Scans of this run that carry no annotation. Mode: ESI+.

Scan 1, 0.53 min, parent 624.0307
Ion m/z | 393.969 | 413.975 | 455.985 | 475.993 | 477.988 | 540.004 | 558.016 | 622.029 | 624.031
RA | 2.9 | 2.1 | 2.1 | 3.0 | 5.2 | 10.6 | 4.3 | 100.0 | 2.4

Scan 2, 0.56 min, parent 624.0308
Ion m/z | 393.968 | 455.986 | 475.991 | 477.988 | 540.004 | 558.015 | 622.029 | 624.031
RA | 2.7 | 2.4 | 2.6 | 4.8 | 10.0 | 3.5 | 100.0 | 2.5

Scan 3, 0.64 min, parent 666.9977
Ion m/z | 167.039 | 374.963 | 413.974 | 477.988 | 518.002 | 529.162 | 540.002 | 558.007 | 602.018 | 622.026 | 622.119 | 623.031
RA | 2.0 | 2.0 | 2.2 | 2.6 | 2.6 | 2.4 | 10.2 | 2.0 | 4.7 | 100.0 | 4.0 | 14.9

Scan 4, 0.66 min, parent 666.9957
Ion m/z | 211.210 | 287.955 | 373.956 | 455.982 | 475.993 | 477.991 | 519.985 | 540.003 | 541.014 | 558.013 | 602.017 | 622.025 | 623.028 | 624.029
RA | 2.1 | 2.0 | 3.1 | 3.5 | 4.0 | 7.0 | 2.1 | 11.6 | 3.0 | 3.6 | 6.8 | 100.0 | 13.2 | 4.3

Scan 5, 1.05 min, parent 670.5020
Ion m/z | 152.061 | 274.937 | 316.094 | 338.967 | 416.951 | 486.023 | 538.007 | 540.003 | 602.018 | 621.587 | 622.024 | 622.162 | 623.027 | 624.029 | 624.082 | 638.004 | 641.005 | 648.958
RA | 14.0 | 14.2 | 11.3 | 13.6 | 11.3 | 11.9 | 14.8 | 26.3 | 33.7 | 11.5 | 100.0 | 15.8 | 63.7 | 38.4 | 18.3 | 11.9 | 12.7 | 12.3

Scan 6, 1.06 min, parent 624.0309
Ion m/z | 393.968 | 413.975 | 415.971 | 455.986 | 475.993 | 477.987 | 540.005 | 558.014 | 622.029 | 624.030
RA | 3.2 | 2.2 | 2.1 | 2.9 | 3.0 | 5.2 | 11.9 | 3.5 | 100.0 | 2.2

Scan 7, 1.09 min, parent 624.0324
Ion m/z | 393.969 | 415.971 | 455.986 | 475.992 | 477.988 | 540.005 | 558.014 | 622.029 | 624.031
RA | 3.2 | 2.1 | 2.3 | 2.8 | 4.6 | 12.2 | 4.1 | 100.0 | 2.4

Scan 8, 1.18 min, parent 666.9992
Ion m/z | 248.904 | 270.012 | 292.938 | 307.029 | 334.931 | 371.197 | 455.991 | 475.986 | 479.003 | 499.868 | 539.998 | 558.014 | 562.036 | 585.758 | 602.013 | 606.001 | 622.028 | 623.032
RA | 4.3 | 5.0 | 5.4 | 4.3 | 4.3 | 4.4 | 7.1 | 7.1 | 5.0 | 4.5 | 11.8 | 4.3 | 4.7 | 5.1 | 5.5 | 4.7 | 100.0 | 10.6

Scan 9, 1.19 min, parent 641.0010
Ion m/z | 249.974 | 441.404 | 454.683 | 456.987 | 470.751 | 477.042 | 478.002 | 491.790 | 514.131 | 539.995 | 562.011 | 582.008 | 597.951 | 602.018 | 602.117 | 603.022 | 617.959 | 637.976
RA | 11.1 | 12.2 | 12.5 | 12.5 | 10.4 | 10.0 | 10.0 | 11.3 | 10.9 | 17.2 | 21.8 | 12.2 | 10.7 | 100.0 | 13.2 | 19.7 | 17.4 | 12.5

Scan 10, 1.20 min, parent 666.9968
Ion m/z | 152.060 | 191.029 | 205.905 | 213.759 | 412.962 | 418.893 | 426.679 | 442.913 | 458.403 | 477.983 | 478.993 | 540.001 | 558.019 | 602.027 | 622.026 | 623.024 | 624.023 | 661.339
RA | 5.2 | 5.1 | 4.7 | 6.2 | 4.9 | 5.3 | 4.7 | 5.6 | 4.8 | 11.0 | 4.9 | 16.7 | 11.1 | 8.9 | 100.0 | 15.4 | 12.3 | 4.9

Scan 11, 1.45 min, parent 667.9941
Ion m/z | 269.954 | 279.112 | 305.106 | 331.950 | 396.021 | 413.973 | 465.929 | 490.160 | 525.188 | 540.004 | 607.666 | 622.027 | 622.106 | 623.037 | 624.336 | 631.014 | 637.979 | 656.991
RA | 5.1 | 6.5 | 4.8 | 5.3 | 5.1 | 5.0 | 6.4 | 5.7 | 5.4 | 15.4 | 4.9 | 100.0 | 6.1 | 28.2 | 6.6 | 5.1 | 5.1 | 5.0

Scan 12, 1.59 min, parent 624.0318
Ion m/z | 393.968 | 455.986 | 475.991 | 477.987 | 540.005 | 558.013 | 622.029 | 624.031
RA | 3.1 | 2.7 | 2.9 | 5.1 | 12.3 | 4.6 | 100.0 | 2.4

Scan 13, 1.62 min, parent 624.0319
Ion m/z | 393.970 | 455.986 | 475.992 | 477.988 | 540.004 | 558.014 | 622.029 | 624.033
RA | 2.7 | 2.8 | 3.4 | 5.1 | 12.2 | 3.9 | 100.0 | 2.3

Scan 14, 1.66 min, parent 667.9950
Ion m/z | 99.884 | 167.124 | 196.023 | 270.937 | 309.992 | 413.971 | 435.013 | 477.989 | 520.157 | 540.001 | 540.078 | 551.287 | 558.001 | 622.028 | 622.109 | 623.027 | 624.043 | 624.207
RA | 7.5 | 8.2 | 6.7 | 6.7 | 6.6 | 6.5 | 7.8 | 13.4 | 7.5 | 18.9 | 7.8 | 6.6 | 8.7 | 100.0 | 8.1 | 35.4 | 20.4 | 7.2

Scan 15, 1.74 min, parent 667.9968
Ion m/z | 152.064 | 164.993 | 182.130 | 252.922 | 286.870 | 322.931 | 368.391 | 475.988 | 477.984 | 478.979 | 494.018 | 517.992 | 540.000 | 558.015 | 606.965 | 622.026 | 622.135 | 623.028
RA | 5.2 | 5.5 | 5.3 | 5.0 | 4.9 | 4.9 | 5.9 | 5.3 | 8.7 | 5.5 | 7.0 | 5.4 | 13.6 | 10.0 | 5.3 | 100.0 | 5.0 | 21.0

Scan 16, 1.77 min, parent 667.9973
Ion m/z | 156.101 | 214.964 | 243.999 | 248.866 | 268.928 | 321.931 | 322.852 | 349.901 | 397.173 | 398.806 | 540.008 | 540.097 | 554.844 | 586.827 | 602.031 | 622.028 | 622.120 | 623.028
RA | 5.1 | 4.8 | 4.8 | 4.7 | 5.4 | 5.2 | 4.6 | 4.6 | 5.0 | 5.5 | 11.1 | 5.5 | 5.0 | 5.3 | 4.5 | 100.0 | 6.6 | 23.3

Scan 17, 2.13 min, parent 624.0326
Ion m/z | 331.953 | 393.969 | 413.975 | 415.971 | 455.985 | 475.992 | 477.988 | 540.005 | 558.015 | 622.029 | 624.032
RA | 2.1 | 3.5 | 2.2 | 2.5 | 2.3 | 3.6 | 5.4 | 13.0 | 3.7 | 100.0 | 2.6

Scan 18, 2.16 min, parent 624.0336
Ion m/z | 331.952 | 393.969 | 415.971 | 455.985 | 475.992 | 477.989 | 540.005 | 541.005 | 558.015 | 622.029 | 624.032
RA | 2.0 | 3.3 | 2.0 | 3.1 | 3.2 | 4.9 | 12.1 | 2.1 | 4.6 | 100.0 | 2.6

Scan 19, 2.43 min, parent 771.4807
Ion m/z | 121.097 | 140.071 | 178.115 | 184.071 | 188.994 | 221.968 | 289.174 | 340.289 | 351.144 | 352.983 | 362.933 | 404.088 | 444.144 | 484.938 | 486.594 | 549.720 | 723.975 | 771.482
RA | 10.8 | 14.1 | 10.8 | 16.3 | 13.1 | 14.6 | 9.5 | 13.1 | 11.2 | 10.6 | 9.9 | 9.5 | 10.6 | 10.5 | 11.8 | 9.5 | 10.6 | 100.0

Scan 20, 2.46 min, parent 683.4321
Ion m/z | 156.929 | 183.014 | 230.046 | 266.094 | 321.230 | 334.284 | 363.157 | 367.046 | 397.106 | 420.828 | 432.815 | 474.459 | 485.927 | 497.391 | 497.870 | 537.555 | 577.910 | 683.428
RA | 11.1 | 9.1 | 9.3 | 9.6 | 10.6 | 9.3 | 9.3 | 10.0 | 9.3 | 10.5 | 9.6 | 11.1 | 11.6 | 10.0 | 9.0 | 9.0 | 10.0 | 100.0

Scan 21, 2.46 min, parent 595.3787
Ion m/z | 140.081 | 142.069 | 171.064 | 185.074 | 186.084 | 199.094 | 283.222 | 337.165 | 379.973 | 384.941 | 417.241 | 449.674 | 482.664 | 503.715 | 510.303 | 526.277 | 577.671 | 595.380
RA | 2.2 | 2.6 | 2.5 | 2.2 | 2.4 | 2.2 | 2.9 | 2.4 | 2.5 | 2.9 | 2.4 | 2.3 | 2.7 | 2.2 | 4.4 | 2.2 | 2.4 | 100.0

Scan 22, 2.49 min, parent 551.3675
Ion m/z | 104.113 | 133.072 | 135.984 | 170.001 | 175.001 | 187.112 | 195.147 | 254.156 | 271.157 | 302.145 | 309.011 | 328.860 | 366.922 | 380.331 | 423.097 | 434.324 | 470.668 | 551.364
RA | 7.7 | 7.6 | 7.8 | 7.1 | 7.3 | 9.8 | 7.4 | 9.5 | 9.0 | 10.9 | 7.0 | 7.0 | 7.1 | 7.0 | 7.8 | 8.1 | 7.2 | 100.0

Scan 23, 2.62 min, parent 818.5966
Ion m/z | 123.116 | 125.000 | 184.075 | 185.076 | 229.988 | 251.101 | 265.256 | 340.290 | 352.294 | 369.341 | 382.340 | 469.081 | 633.587 | 634.588 | 635.598 | 674.622 | 815.711 | 816.703
RA | 3.7 | 4.6 | 100.0 | 10.4 | 3.8 | 3.6 | 9.4 | 4.3 | 4.9 | 8.5 | 5.7 | 3.5 | 53.0 | 22.9 | 8.0 | 4.2 | 3.7 | 4.4

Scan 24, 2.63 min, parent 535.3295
Ion m/z | 130.996 | 141.044 | 153.028 | 218.902 | 221.007 | 221.131 | 228.099 | 267.019 | 272.950 | 278.907 | 280.077 | 311.177 | 314.979 | 376.726 | 391.171 | 449.210 | 532.453 | 535.329
RA | 8.4 | 7.8 | 9.2 | 8.2 | 7.8 | 8.9 | 8.0 | 9.2 | 9.0 | 8.6 | 8.0 | 8.4 | 8.6 | 7.9 | 7.9 | 8.2 | 7.9 | 100.0

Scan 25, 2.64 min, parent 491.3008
Ion m/z | 97.063 | 111.039 | 139.040 | 140.987 | 151.011 | 162.979 | 184.082 | 270.960 | 296.117 | 355.024 | 363.854 | 370.034 | 373.257 | 407.230 | 417.239 | 482.830 | 489.307 | 491.301
RA | 10.5 | 8.9 | 11.0 | 9.1 | 9.1 | 11.6 | 9.1 | 9.3 | 9.5 | 9.6 | 8.2 | 9.1 | 8.3 | 8.8 | 9.2 | 9.2 | 11.6 | 100.0

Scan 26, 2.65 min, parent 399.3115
Ion m/z | 115.965 | 117.960 | 118.967 | 125.001 | 126.970 | 131.976 | 184.073 | 240.104 | 245.939 | 264.269 | 279.963 | 316.981 | 333.957 | 349.973 | 353.963 | 355.952 | 395.972 | 399.310
RA | 35.8 | 28.4 | 10.1 | 13.0 | 9.3 | 8.5 | 19.1 | 6.9 | 7.6 | 10.4 | 6.8 | 7.4 | 7.4 | 9.0 | 7.5 | 7.8 | 9.1 | 100.0

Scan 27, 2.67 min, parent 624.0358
Ion m/z | 393.972 | 455.988 | 475.995 | 477.990 | 540.007 | 558.018 | 622.032 | 624.033
RA | 3.7 | 2.6 | 3.0 | 5.6 | 11.7 | 4.6 | 100.0 | 2.9

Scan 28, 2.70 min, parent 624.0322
Ion m/z | 393.970 | 413.976 | 455.986 | 475.993 | 477.990 | 540.005 | 558.015 | 622.029 | 624.031
RA | 2.5 | 2.0 | 3.1 | 3.2 | 5.5 | 11.8 | 4.1 | 100.0 | 3.1

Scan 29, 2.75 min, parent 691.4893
Ion m/z | 184.071 | 184.886 | 221.967 | 226.806 | 244.134 | 284.812 | 319.193 | 325.180 | 326.234 | 339.272 | 343.183 | 349.100 | 361.739 | 368.264 | 439.296 | 629.962 | 689.476 | 691.490
RA | 9.6 | 8.9 | 8.3 | 10.2 | 8.9 | 9.0 | 8.4 | 8.9 | 9.3 | 9.5 | 8.7 | 10.7 | 9.6 | 8.9 | 8.9 | 8.7 | 8.9 | 100.0

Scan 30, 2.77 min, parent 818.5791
Ion m/z | 109.101 | 111.115 | 124.999 | 165.159 | 184.071 | 185.074 | 186.074 | 265.251 | 277.293 | 295.298 | 339.284 | 352.283 | 353.281 | 369.331 | 633.574 | 634.577 | 635.579 | 816.677
RA | 6.9 | 6.3 | 6.1 | 6.3 | 100.0 | 16.0 | 14.0 | 11.5 | 5.5 | 6.6 | 11.5 | 8.5 | 6.1 | 6.0 | 80.4 | 41.6 | 13.9 | 5.7

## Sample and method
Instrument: maXis
Sample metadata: run type: blank; method: organic extract, maXis
Dataset: Human dataset
